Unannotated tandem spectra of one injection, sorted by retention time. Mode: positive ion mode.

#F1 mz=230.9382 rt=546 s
(55.0440,21)
(56.9880,17)
(62.9750,17)
(64.9041,100)
(69.0620,18)
(80.9830,64)
(83.0000,19)
(86.0061,15)
(90.9340,16)
(101.0430,14)
(104.9670,86)
(109.0951,19)
(114.9491,16)
(121.1440,14)
(133.0190,33)
(144.9520,21)
(147.0970,16)
(149.1100,25)
(157.0711,15)
(161.0190,14)
(162.9791,27)
(167.0521,16)
(171.0800,30)
(174.9931,27)
(184.8980,36)
(189.0350,38)
(202.8510,16)
(213.0350,32)

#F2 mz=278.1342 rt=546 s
(56.9420,18)
(58.0030,37)
(81.0371,42)
(83.0320,10)
(84.1150,8)
(94.9860,9)
(97.1300,13)
(99.0350,18)
(102.0910,12)
(115.0871,23)
(123.1121,36)
(137.0251,8)
(141.9780,12)
(145.1300,14)
(158.9371,24)
(160.1930,9)
(161.9150,19)
(162.9751,10)
(171.2211,13)
(202.1000,31)
(204.0251,100)
(206.0291,49)
(210.0811,14)
(216.0900,22)
(222.0510,95)
(236.1520,18)
(258.0500,10)
(260.0500,14)

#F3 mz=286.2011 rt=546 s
(57.0140,34)
(68.9791,12)
(71.0281,22)
(80.9970,31)
(82.9410,10)
(84.0620,15)
(85.0030,100)
(86.0880,69)
(90.9950,14)
(96.9520,11)
(102.1150,15)
(109.1341,10)
(112.1480,12)
(123.1160,55)
(133.1400,11)
(142.9280,10)
(145.0370,28)
(150.0300,15)
(160.0510,19)
(162.0030,10)
(168.0920,14)
(168.8580,11)
(169.9260,10)
(202.1830,15)
(226.0320,29)
(227.0040,12)
(244.0560,38)
(250.0971,10)

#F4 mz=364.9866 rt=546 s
(81.0571,65)
(82.9890,21)
(91.0031,45)
(101.9790,15)
(120.9711,12)
(134.9340,11)
(143.0280,21)
(144.9271,10)
(160.9700,18)
(170.9870,11)
(184.1341,11)
(186.9770,10)
(188.9660,63)
(191.0430,33)
(202.0770,31)
(208.9421,12)
(220.8890,14)
(229.0400,10)
(244.9350,59)
(246.9740,18)
(248.9940,100)
(265.1830,12)
(268.9990,27)
(296.7020,11)
(297.0820,14)
(304.8430,17)
(305.1801,15)
(306.8750,40)

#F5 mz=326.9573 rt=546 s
(64.8921,10)
(80.9071,56)
(82.9161,23)
(84.0970,6)
(88.9440,7)
(90.9740,8)
(95.0901,8)
(98.9410,100)
(123.0611,14)
(132.9930,11)
(140.9670,7)
(142.9160,12)
(153.1250,12)
(164.0080,8)
(175.0180,18)
(188.9900,14)
(191.0211,45)
(196.9610,6)
(200.8951,6)
(208.9890,15)
(218.9821,6)
(229.1610,7)
(230.9610,17)
(233.0230,21)
(250.9710,13)
(267.0590,6)
(268.9200,15)
(309.1541,6)

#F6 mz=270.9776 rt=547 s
(57.0130,6)
(57.9490,8)
(80.9020,26)
(82.9900,15)
(87.9490,9)
(90.9570,7)
(95.0690,5)
(97.0360,7)
(99.0190,6)
(102.0520,5)
(104.9611,75)
(116.9110,11)
(123.0900,16)
(130.0950,5)
(134.9460,100)
(141.9910,6)
(143.0460,8)
(145.0081,18)
(158.9711,6)
(171.0261,7)
(197.1250,11)
(202.0591,8)
(202.9700,15)
(211.1300,6)
(213.1180,13)
(220.7490,5)
(242.8930,12)
(253.2211,9)

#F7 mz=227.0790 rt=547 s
(55.0061,36)
(69.0440,2)
(72.9520,7)
(81.0110,2)
(83.0380,17)
(84.9921,3)
(90.9461,100)
(95.1141,2)
(109.1080,3)
(121.0820,3)
(158.9281,2)
(209.1390,3)

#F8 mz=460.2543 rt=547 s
(80.9820,18)
(102.1370,27)
(123.0820,69)
(124.0991,19)
(133.0140,36)
(144.9470,15)
(148.9940,13)
(151.0991,14)
(159.1220,21)
(167.0131,15)
(189.0070,20)
(209.0271,13)
(216.0641,98)
(217.1390,88)
(225.0691,20)
(238.9801,24)
(243.2060,13)
(246.0401,100)
(247.1410,95)
(255.1180,26)
(287.0120,12)
(321.1990,25)
(329.1351,19)
(344.8720,12)
(360.0350,31)
(361.2760,60)
(403.1390,15)
(442.9800,13)

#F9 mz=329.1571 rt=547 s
(80.9790,51)
(82.9250,12)
(90.9750,7)
(98.9491,100)
(105.0711,12)
(123.1050,39)
(134.9750,59)
(137.0981,13)
(143.0090,11)
(144.9671,13)
(148.9721,11)
(163.0520,13)
(174.9780,11)
(181.1001,11)
(183.0440,14)
(197.0830,10)
(202.1400,11)
(203.0450,91)
(215.9660,9)
(220.9650,11)
(222.0961,19)
(239.0300,10)
(240.0570,12)
(242.9391,9)
(254.9690,11)
(255.2740,14)
(260.9160,7)
(270.9890,29)

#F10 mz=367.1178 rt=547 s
(57.0140,8)
(58.9831,9)
(80.9320,37)
(82.9560,11)
(84.8751,20)
(90.9491,18)
(104.9550,29)
(123.0540,13)
(135.0960,24)
(158.9060,11)
(163.0190,11)
(184.8651,11)
(186.9910,21)
(191.0640,31)
(203.0401,43)
(226.0430,45)
(227.0780,9)
(231.0320,19)
(241.0680,9)
(243.9810,100)
(249.0231,53)
(270.7371,10)
(271.0720,15)
(298.9731,11)
(306.8020,13)
(307.2060,12)
(309.0261,21)
(349.0601,10)

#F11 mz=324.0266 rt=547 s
(57.0291,12)
(57.9021,16)
(58.9421,21)
(67.0231,8)
(68.9830,10)
(80.9830,64)
(82.9270,16)
(84.0501,28)
(90.9540,10)
(102.1360,19)
(115.0481,16)
(119.9760,20)
(123.0100,34)
(144.9900,38)
(156.0561,9)
(161.9500,13)
(163.9910,100)
(183.0020,10)
(184.0870,16)
(187.8840,10)
(202.0790,93)
(203.1740,10)
(204.1231,13)
(256.0210,21)
(264.0240,10)
(266.0180,9)
(288.0580,10)
(303.9371,9)

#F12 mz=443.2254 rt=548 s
(72.9911,13)
(80.9080,30)
(82.9890,18)
(91.0600,18)
(102.0011,24)
(123.1060,27)
(133.0570,24)
(135.0030,11)
(142.9041,15)
(149.0680,29)
(167.0190,25)
(191.0260,18)
(196.9810,12)
(202.0610,14)
(216.0690,18)
(217.1030,10)
(221.0110,75)
(229.0751,11)
(238.2610,11)
(239.0101,100)
(249.0451,37)
(255.0441,16)
(285.0061,15)
(298.9360,23)
(343.2530,13)
(355.0540,14)
(375.2121,10)
(384.9110,10)

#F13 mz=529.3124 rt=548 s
(80.9710,5)
(102.0900,23)
(123.1440,10)
(166.1490,3)
(184.0460,7)
(223.0980,2)
(227.9880,2)
(246.0791,2)
(260.1941,3)
(285.1490,2)
(299.1811,3)
(328.0461,2)
(328.3720,3)
(342.3331,2)
(353.2990,2)
(389.0351,3)
(406.7650,3)
(407.2060,2)
(428.8230,2)
(429.2870,11)
(455.3210,2)
(469.2321,12)
(471.0670,6)
(482.3711,4)
(485.3730,2)
(501.3310,3)
(511.3990,5)
(529.3160,100)

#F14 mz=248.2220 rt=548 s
(54.9230,8)
(57.0540,19)
(68.9140,4)
(83.0940,4)
(85.0620,6)
(87.9130,18)
(91.0290,5)
(102.9840,3)
(106.1431,100)
(119.8940,4)
(123.0801,3)
(130.0961,4)
(137.0470,5)
(149.0400,5)
(159.0530,4)
(162.9990,3)
(166.0331,3)
(173.8701,4)
(176.0090,4)
(177.0091,4)
(188.1320,6)
(190.1581,3)
(204.0180,18)
(205.9220,4)
(222.0560,5)
(224.1061,3)
(229.8651,12)
(233.0791,3)

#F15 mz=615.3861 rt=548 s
(82.9271,12)
(84.0441,9)
(99.9630,9)
(102.1010,37)
(123.0711,44)
(124.0670,8)
(142.1740,7)
(184.1381,14)
(200.1770,17)
(216.1570,100)
(232.1570,10)
(246.0770,20)
(256.1420,9)
(261.2670,11)
(297.1411,8)
(300.3150,11)
(302.2700,7)
(314.0880,9)
(315.1780,7)
(329.1670,8)
(357.2280,9)
(371.2151,30)
(401.1960,45)
(401.6590,17)
(497.4521,8)
(515.2401,18)
(597.0981,12)
(597.4330,9)

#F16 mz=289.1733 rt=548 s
(56.9740,4)
(80.9650,15)
(83.0220,4)
(84.0930,4)
(87.9690,7)
(90.9790,70)
(99.0720,8)
(102.0771,4)
(104.9631,5)
(121.0130,3)
(123.1080,9)
(143.0450,5)
(144.9920,8)
(148.0520,100)
(160.9890,4)
(162.9070,4)
(164.9690,5)
(166.0460,71)
(168.9640,13)
(170.9780,4)
(184.9241,3)
(187.0470,7)
(188.9580,9)
(202.0871,7)
(220.9600,13)
(229.0950,7)
(230.9260,8)
(271.0930,9)

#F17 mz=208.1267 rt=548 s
(57.0191,2)
(58.9000,2)
(67.0250,36)
(70.0091,3)
(81.0091,2)
(93.0230,2)
(95.1261,2)
(107.0310,3)
(110.0631,3)
(119.9730,2)
(121.1411,2)
(146.0730,7)
(148.0681,100)
(150.0270,3)
(164.0201,3)
(165.0380,5)
(166.1100,61)
(167.0050,9)
(190.1900,3)

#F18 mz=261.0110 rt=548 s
(57.0490,3)
(62.9200,2)
(80.9091,100)
(82.9530,16)
(84.9961,3)
(91.0171,3)
(104.9940,4)
(120.1130,8)
(123.0520,3)
(132.9731,4)
(134.9230,46)
(140.9480,2)
(142.9541,4)
(144.9501,6)
(147.0030,2)
(148.8660,5)
(159.0620,4)
(159.9031,3)
(177.0420,5)
(187.0310,2)
(190.9410,2)
(201.0771,6)
(203.0180,9)
(204.9950,2)
(215.1220,3)
(218.9800,5)
(243.1010,7)

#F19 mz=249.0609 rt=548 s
(59.0060,26)
(69.0030,13)
(81.0181,47)
(82.9110,16)
(95.0741,17)
(106.0091,14)
(107.0170,32)
(109.1220,21)
(118.0070,55)
(119.0640,30)
(121.0420,18)
(123.1110,20)
(133.1440,12)
(135.0480,18)
(136.9821,16)
(144.9840,13)
(149.0160,11)
(160.1001,12)
(161.0141,86)
(165.0280,15)
(175.0730,12)
(185.1100,11)
(188.9951,28)
(190.9230,100)
(193.0981,76)
(203.2381,19)
(220.9310,41)
(231.0440,24)

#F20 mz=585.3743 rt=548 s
(80.9740,2)
(84.1210,3)
(102.0680,24)
(123.1090,14)
(162.1151,2)
(166.0680,2)
(184.1281,16)
(202.1010,17)
(216.1370,23)
(216.7601,1)
(246.0291,1)
(284.2000,20)
(302.0570,6)
(324.2760,2)
(371.2461,23)
(385.2730,6)
(402.1581,2)
(416.1330,2)
(423.2191,1)
(445.1670,2)
(449.2140,2)
(467.2050,3)
(469.1530,1)
(485.4100,7)
(517.3090,2)
(527.2080,2)
(538.3600,2)
(585.3730,100)

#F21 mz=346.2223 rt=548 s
(80.9540,37)
(82.9640,11)
(91.0080,13)
(100.0700,12)
(102.1320,100)
(103.0970,31)
(123.1610,41)
(124.1481,24)
(135.0220,9)
(142.0811,13)
(143.0311,19)
(144.9980,19)
(189.0460,17)
(202.0630,15)
(203.0440,13)
(205.9600,15)
(206.9241,10)
(224.0181,97)
(226.9510,9)
(230.9600,17)
(246.1320,36)
(247.1140,63)
(271.0010,11)
(278.8820,11)
(286.9320,12)
(289.1380,18)
(291.1800,11)
(329.1421,11)

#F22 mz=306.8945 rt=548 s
(58.9090,8)
(64.9250,10)
(80.8901,44)
(82.9551,15)
(90.9991,76)
(99.0730,16)
(102.0420,10)
(121.0321,38)
(123.1581,17)
(135.0020,15)
(143.0000,8)
(144.9041,8)
(158.8630,9)
(164.0190,19)
(165.1051,14)
(165.9681,19)
(169.0040,13)
(171.0361,59)
(172.0461,10)
(186.9590,22)
(189.0321,11)
(191.0390,45)
(202.0151,10)
(213.0611,18)
(229.1730,13)
(246.9520,26)
(249.0100,100)
(289.0280,26)

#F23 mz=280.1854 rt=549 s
(56.9640,9)
(57.9161,10)
(58.9380,5)
(80.9150,17)
(84.0411,7)
(85.0330,4)
(88.1011,6)
(100.0330,14)
(101.0550,7)
(102.0151,5)
(109.1351,5)
(122.9240,10)
(142.0030,12)
(148.9451,54)
(149.9151,58)
(161.9841,7)
(162.9091,3)
(164.0451,4)
(183.9581,3)
(202.1611,8)
(206.1470,4)
(215.9950,4)
(220.0501,3)
(221.0000,9)
(221.9971,7)
(224.0180,100)
(238.1771,4)
(262.0010,6)

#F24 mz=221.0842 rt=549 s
(55.0050,5)
(56.9011,4)
(69.0100,2)
(72.9861,18)
(75.0100,8)
(80.9790,5)
(82.9381,4)
(89.0511,4)
(91.0430,21)
(92.0220,3)
(93.0470,12)
(95.0740,5)
(97.0080,6)
(98.9780,5)
(100.1101,6)
(105.1100,3)
(107.0920,4)
(121.0740,5)
(123.0300,4)
(147.1811,2)
(149.0090,100)
(163.0890,5)
(164.9780,4)
(177.0880,6)
(181.1480,3)
(187.1110,3)
(205.0750,24)
(209.0681,7)

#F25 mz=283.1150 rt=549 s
(54.9421,10)
(87.9921,36)
(142.0891,100)

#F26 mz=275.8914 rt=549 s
(57.0350,13)
(80.9381,58)
(83.9690,14)
(85.1070,10)
(90.9910,40)
(99.0600,74)
(100.0111,11)
(102.0560,18)
(104.8820,10)
(119.8830,19)
(122.9390,18)
(134.9851,30)
(145.0800,13)
(149.9531,13)
(158.9711,11)
(159.9480,16)
(163.9380,10)
(195.8620,29)
(202.1110,56)
(204.0791,70)
(215.9720,14)
(218.1300,20)
(219.9470,20)
(221.7480,15)
(222.0791,100)
(233.8170,16)
(251.8960,13)
(258.0820,34)

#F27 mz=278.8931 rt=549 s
(56.9921,14)
(58.9670,3)
(80.9201,30)
(82.9750,11)
(87.0770,6)
(91.0070,7)
(142.8910,5)
(149.0000,100)
(205.0330,2)
(220.7890,9)
(221.1350,8)
(260.9040,3)

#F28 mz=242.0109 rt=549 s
(54.8980,3)
(56.9840,7)
(57.9080,3)
(80.9870,4)
(86.0380,61)
(88.0471,7)
(99.0100,5)
(100.1070,6)
(100.9790,12)
(114.1480,17)
(116.0141,4)
(123.1310,4)
(126.0930,52)
(128.0500,4)
(129.9481,5)
(141.9771,6)
(157.9180,100)
(159.0350,5)
(159.9940,31)
(164.0500,8)
(167.9630,26)
(175.9471,40)
(183.9551,3)
(198.1660,5)
(214.0170,19)
(215.9951,82)
(224.0251,4)
(234.0251,14)

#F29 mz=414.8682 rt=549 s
(73.0310,16)
(80.9250,75)
(83.0190,45)
(90.9891,63)
(105.0460,14)
(119.0331,100)
(123.1050,21)
(135.0090,9)
(142.9440,55)
(158.9390,22)
(210.8711,12)
(218.9860,26)
(220.9320,58)
(226.9970,16)
(235.1871,9)
(240.8201,8)
(255.1930,10)
(278.8360,32)
(289.0570,34)
(297.0461,12)
(298.9910,32)
(302.9920,21)
(316.7030,9)
(334.9571,10)
(345.0161,43)
(356.7880,17)
(357.1970,9)
(374.9470,10)

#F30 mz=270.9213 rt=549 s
(56.9950,7)
(57.9281,5)
(80.9321,26)
(82.9830,16)
(84.0640,4)
(88.0081,11)
(90.9400,7)
(96.9810,6)
(102.0120,5)
(105.0191,66)
(116.9030,12)
(121.1600,4)
(123.1540,8)
(129.9921,6)
(135.0401,100)
(140.9690,4)
(142.0830,13)
(142.8740,4)
(145.0240,15)
(164.9790,5)
(171.1670,8)
(202.1470,6)
(203.0650,19)
(211.0150,6)
(213.0250,8)
(220.9610,6)
(225.1131,5)
(253.1570,7)

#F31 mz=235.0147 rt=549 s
(54.9650,3)
(56.9851,100)
(67.0330,3)
(69.0160,5)
(80.9680,9)
(91.0041,6)
(95.0680,9)
(99.0011,7)
(101.0181,7)
(102.0530,10)
(107.0050,5)
(111.0921,3)
(118.9931,4)
(123.1271,19)
(133.0240,3)
(135.0120,4)
(147.0180,5)
(161.0340,3)
(165.0320,5)
(174.1210,3)
(175.1630,9)
(177.0820,5)
(179.0531,98)
(189.0270,3)
(193.0271,3)
(217.2170,13)
(218.1720,3)
(219.0540,3)

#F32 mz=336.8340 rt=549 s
(57.9720,11)
(64.9380,9)
(80.9990,100)
(82.9071,44)
(90.9720,14)
(102.0721,16)
(123.1270,24)
(135.0310,7)
(142.9900,21)
(145.0430,6)
(164.9600,6)
(170.9941,8)
(184.0811,8)
(184.8320,11)
(200.9590,13)
(202.0730,24)
(203.0580,5)
(209.0001,7)
(216.8781,11)
(218.9100,8)
(221.0141,18)
(230.8490,17)
(242.8680,13)
(268.9500,8)
(277.1411,7)
(278.7541,9)
(279.1850,6)
(319.0230,9)

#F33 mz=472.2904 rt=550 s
(68.9460,5)
(80.9800,12)
(84.1071,10)
(99.0650,6)
(101.0640,6)
(101.9641,44)
(103.0321,11)
(123.1400,40)
(133.0561,9)
(145.0401,8)
(164.8810,6)
(185.1141,4)
(201.9890,14)
(209.9271,4)
(216.1631,100)
(216.9480,5)
(228.0690,5)
(231.0380,6)
(233.9780,8)
(234.2890,4)
(258.2090,73)
(303.0341,5)
(318.0220,8)
(336.0571,5)
(372.0951,18)
(422.1080,8)
(445.7320,9)
(454.1581,5)

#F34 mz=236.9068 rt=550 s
(56.9090,56)
(58.9481,53)
(81.0250,44)
(83.0001,23)
(90.9210,100)
(93.0630,23)
(95.0540,40)
(105.0101,29)
(107.1020,23)
(109.0360,39)
(111.1030,42)
(121.1180,37)
(122.9580,27)
(125.0421,24)
(135.1241,30)
(146.0141,27)
(158.9890,28)
(161.0660,31)
(163.0580,27)
(164.9910,33)
(172.9991,24)
(177.0231,41)
(179.0070,88)
(191.0550,33)
(192.0691,25)
(209.0260,33)
(219.0140,43)
(220.0480,62)

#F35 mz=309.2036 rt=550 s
(56.9661,15)
(58.9561,100)
(81.0480,17)
(83.0040,8)
(84.1090,6)
(90.9081,21)
(95.0430,7)
(102.0290,6)
(104.9980,35)
(117.0510,8)
(120.0170,5)
(123.0410,30)
(134.9680,21)
(143.0440,7)
(144.9880,12)
(158.9550,5)
(163.0710,5)
(172.9901,9)
(190.9020,12)
(193.1810,5)
(202.1980,14)
(240.7500,6)
(241.1341,5)
(248.8380,10)
(249.1741,9)
(251.0400,15)
(258.9311,5)
(291.1360,11)

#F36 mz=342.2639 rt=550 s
(56.9800,43)
(70.9251,15)
(73.0610,90)
(74.0430,41)
(81.0230,67)
(84.0390,20)
(84.9780,19)
(91.0590,70)
(91.9340,21)
(99.0830,48)
(100.0770,28)
(100.9950,23)
(102.0630,26)
(123.1280,100)
(141.1150,16)
(145.0920,16)
(152.1160,19)
(162.0061,33)
(164.0550,24)
(178.0220,19)
(201.0970,20)
(201.9971,55)
(203.1441,16)
(242.1191,24)
(264.0161,17)
(282.0540,34)
(300.0380,89)
(325.9150,41)

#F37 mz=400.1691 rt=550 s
(57.0720,15)
(71.0340,8)
(80.9370,19)
(83.0690,8)
(84.0171,11)
(85.8811,9)
(87.9510,12)
(101.0831,13)
(123.1050,36)
(124.0100,9)
(129.0590,12)
(142.9670,9)
(144.9640,14)
(157.9670,9)
(162.0501,13)
(184.1151,17)
(202.2390,36)
(203.0980,10)
(221.1440,100)
(225.9761,15)
(245.0481,9)
(247.0730,21)
(259.0240,22)
(269.0440,35)
(276.8730,10)
(298.7820,8)
(341.8940,9)
(352.1331,58)

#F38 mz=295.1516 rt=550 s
(56.9781,6)
(57.9790,3)
(64.9540,2)
(73.0051,24)
(80.9721,13)
(82.9970,3)
(91.0141,88)
(95.1280,3)
(99.0570,3)
(123.1121,17)
(131.0331,2)
(133.1270,2)
(143.0590,9)
(145.0800,6)
(158.9371,23)
(165.0580,2)
(193.0790,3)
(202.0570,12)
(203.0940,2)
(216.1470,8)
(221.1430,3)
(225.0311,100)
(227.0390,22)
(229.0050,2)
(236.9970,2)
(277.1220,4)

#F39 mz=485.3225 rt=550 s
(81.0640,5)
(84.0900,6)
(101.1031,3)
(102.0691,69)
(123.1301,13)
(128.0650,4)
(143.0581,2)
(144.9771,3)
(162.0360,3)
(166.1380,3)
(184.1670,100)
(202.0231,24)
(245.0361,3)
(250.0080,3)
(271.0920,3)
(283.8250,3)
(284.2451,8)
(285.1511,8)
(302.2070,19)
(324.1601,3)
(334.9451,2)
(345.1640,5)
(346.0540,3)
(357.0530,2)
(385.2491,25)
(425.3390,2)
(427.1100,3)
(467.1720,3)

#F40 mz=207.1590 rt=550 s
(54.9510,4)
(56.9641,8)
(73.0010,4)
(80.9881,100)
(89.0290,7)
(91.0080,8)
(95.0700,5)
(105.0171,5)
(107.0860,5)
(109.0081,5)
(119.0291,5)
(120.9430,4)
(123.0530,8)
(133.1210,7)
(136.9361,4)
(147.0560,18)
(147.9630,5)
(148.9861,11)
(151.0120,5)
(161.0771,6)
(162.8360,4)
(163.1410,6)
(163.9780,26)
(165.0200,20)
(166.0231,96)
(167.1201,4)
(179.1290,4)
(189.1040,12)

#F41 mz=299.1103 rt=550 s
(55.0021,3)
(56.9621,6)
(64.9470,3)
(67.0100,3)
(69.0040,6)
(80.9120,13)
(82.9761,8)
(84.0210,4)
(84.9581,4)
(90.9600,5)
(95.0370,3)
(104.9621,11)
(111.0530,3)
(117.0031,9)
(123.0810,4)
(129.0990,2)
(135.0760,7)
(145.0021,3)
(162.9870,10)
(163.9900,4)
(164.9720,20)
(172.9360,5)
(222.7971,2)
(231.0180,3)
(239.2430,2)
(240.8430,4)
(241.2010,4)
(281.0740,100)

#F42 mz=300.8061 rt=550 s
(56.9320,33)
(80.9850,49)
(82.9040,22)
(83.9950,27)
(85.0230,29)
(96.9221,27)
(102.0850,99)
(103.1190,20)
(104.9700,58)
(115.0350,28)
(123.1210,100)
(124.0561,42)
(142.9980,55)
(159.0090,31)
(174.9780,25)
(184.8280,62)
(193.0030,23)
(201.9880,84)
(203.1810,35)
(216.1140,78)
(217.1260,46)
(222.9330,42)
(228.0800,20)
(232.9910,26)
(240.9771,20)
(242.0350,49)
(242.9280,62)
(245.0630,27)

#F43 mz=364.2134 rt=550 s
(56.9291,41)
(80.9590,55)
(83.0420,19)
(90.9840,63)
(95.0511,24)
(102.1350,41)
(121.0891,24)
(122.0461,22)
(123.1411,84)
(142.8590,38)
(143.1641,35)
(145.0031,42)
(148.9380,38)
(150.1451,45)
(158.9960,42)
(159.9440,42)
(184.1620,35)
(202.1460,100)
(215.0740,22)
(216.1680,37)
(223.0990,35)
(245.0860,21)
(246.1091,19)
(248.0130,20)
(264.1180,33)
(328.1830,23)
(345.9131,29)
(346.2390,23)

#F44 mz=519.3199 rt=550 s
(82.9280,5)
(83.9990,3)
(123.0600,16)
(128.0930,3)
(138.0740,5)
(184.1211,11)
(216.0590,14)
(220.2250,4)
(241.1230,5)
(249.1140,6)
(255.0031,4)
(260.1860,5)
(284.2720,4)
(284.7120,4)
(285.1440,9)
(300.9790,6)
(313.2880,4)
(313.8101,4)
(334.8291,5)
(385.1801,6)
(391.7121,6)
(392.0420,3)
(414.0561,6)
(421.2900,6)
(453.2750,27)
(483.1701,6)
(485.3120,100)
(503.3841,4)

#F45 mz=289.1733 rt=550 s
(56.9790,8)
(57.9280,9)
(81.0380,42)
(82.1140,8)
(84.0750,13)
(84.9470,10)
(91.0530,9)
(94.9890,7)
(99.0160,7)
(101.0201,9)
(105.0100,15)
(123.0620,42)
(143.0600,19)
(145.0390,21)
(148.0900,9)
(149.0661,10)
(149.9980,7)
(162.0511,6)
(165.9720,10)
(167.0520,10)
(168.0750,100)
(169.0580,16)
(202.1200,56)
(221.9550,6)
(227.0410,7)
(243.0180,8)
(248.1781,6)
(272.1780,12)

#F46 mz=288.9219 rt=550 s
(57.9011,5)
(81.0040,34)
(82.9450,5)
(84.0381,13)
(88.0041,13)
(91.0051,100)
(98.9921,9)
(102.1130,14)
(104.9591,11)
(123.1011,25)
(143.0690,14)
(145.0390,17)
(148.0550,67)
(161.0101,5)
(162.9710,8)
(166.0311,54)
(168.9360,26)
(170.9680,5)
(186.8860,9)
(189.0480,7)
(193.0921,8)
(202.0591,21)
(202.9530,6)
(220.9150,16)
(229.0710,10)
(231.0211,11)
(242.8970,7)
(271.0220,9)

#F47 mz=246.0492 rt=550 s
(55.0241,17)
(61.9310,14)
(69.0320,23)
(73.0200,22)
(81.0020,11)
(83.0310,11)
(84.0490,47)
(85.0610,13)
(88.0950,9)
(97.1140,7)
(99.0670,44)
(101.0270,33)
(102.0210,100)
(106.0811,16)
(110.9720,11)
(115.0191,20)
(119.8860,6)
(123.0320,13)
(145.0640,20)
(146.1071,28)
(147.1130,7)
(161.8770,8)
(163.9671,38)
(189.0650,28)
(202.1460,8)
(204.0490,22)
(217.9250,5)
(228.0210,7)

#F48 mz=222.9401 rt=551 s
(56.9761,3)
(60.9441,2)
(72.9951,15)
(74.0341,2)
(74.9891,7)
(80.9051,3)
(82.9560,4)
(91.0750,18)
(92.0350,3)
(93.1080,6)
(95.0210,3)
(96.8870,4)
(105.0770,4)
(107.0880,2)
(109.0241,3)
(119.1391,3)
(121.0571,4)
(122.9580,3)
(135.0650,4)
(145.0121,3)
(149.0031,100)
(163.0771,4)
(165.0080,3)
(166.9881,3)
(177.0251,5)
(181.2331,3)
(205.1541,11)
(209.0460,5)

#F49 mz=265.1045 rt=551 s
(54.9570,5)
(57.0691,10)
(58.0220,5)
(58.9431,5)
(69.0201,5)
(80.9361,100)
(82.9740,21)
(83.9741,11)
(84.9390,5)
(88.9590,5)
(94.8980,6)
(99.0280,16)
(102.0840,21)
(109.0140,5)
(123.1380,14)
(128.9180,6)
(134.9061,12)
(145.0130,24)
(148.9480,8)
(158.9500,16)
(163.0831,8)
(164.9541,5)
(177.0500,10)
(202.0511,15)
(205.0520,11)
(223.0460,13)
(247.0980,8)
(265.1050,56)

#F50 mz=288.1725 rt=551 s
(57.0020,7)
(58.0361,8)
(69.0220,6)
(72.0310,12)
(74.0161,100)
(80.9050,14)
(82.9880,9)
(85.0530,42)
(95.0940,6)
(100.0711,19)
(107.1441,7)
(107.9480,9)
(111.0780,6)
(119.1090,10)
(123.0750,27)
(135.1170,6)
(147.0411,15)
(156.0410,25)
(157.0780,6)
(160.0020,7)
(162.0200,21)
(165.0461,12)
(175.9140,12)
(202.0820,6)
(221.9320,6)
(253.1101,10)
(270.1980,8)
(271.0991,8)

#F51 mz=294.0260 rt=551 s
(56.9711,33)
(57.9100,36)
(81.0120,61)
(82.9941,39)
(84.0541,21)
(90.9770,34)
(101.0220,49)
(102.0131,100)
(120.0541,26)
(123.0540,62)
(124.1050,34)
(145.0170,34)
(156.9841,31)
(160.9091,46)
(163.0460,31)
(164.0340,75)
(165.1261,24)
(171.1290,35)
(176.1050,79)
(194.0721,23)
(202.1481,72)
(203.1140,53)
(218.0980,27)
(221.2130,73)
(226.0210,53)
(237.9880,29)
(257.9211,20)
(276.2260,21)

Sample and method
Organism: Homo sapiens
Mass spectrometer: Orbitrap Eclipse
Study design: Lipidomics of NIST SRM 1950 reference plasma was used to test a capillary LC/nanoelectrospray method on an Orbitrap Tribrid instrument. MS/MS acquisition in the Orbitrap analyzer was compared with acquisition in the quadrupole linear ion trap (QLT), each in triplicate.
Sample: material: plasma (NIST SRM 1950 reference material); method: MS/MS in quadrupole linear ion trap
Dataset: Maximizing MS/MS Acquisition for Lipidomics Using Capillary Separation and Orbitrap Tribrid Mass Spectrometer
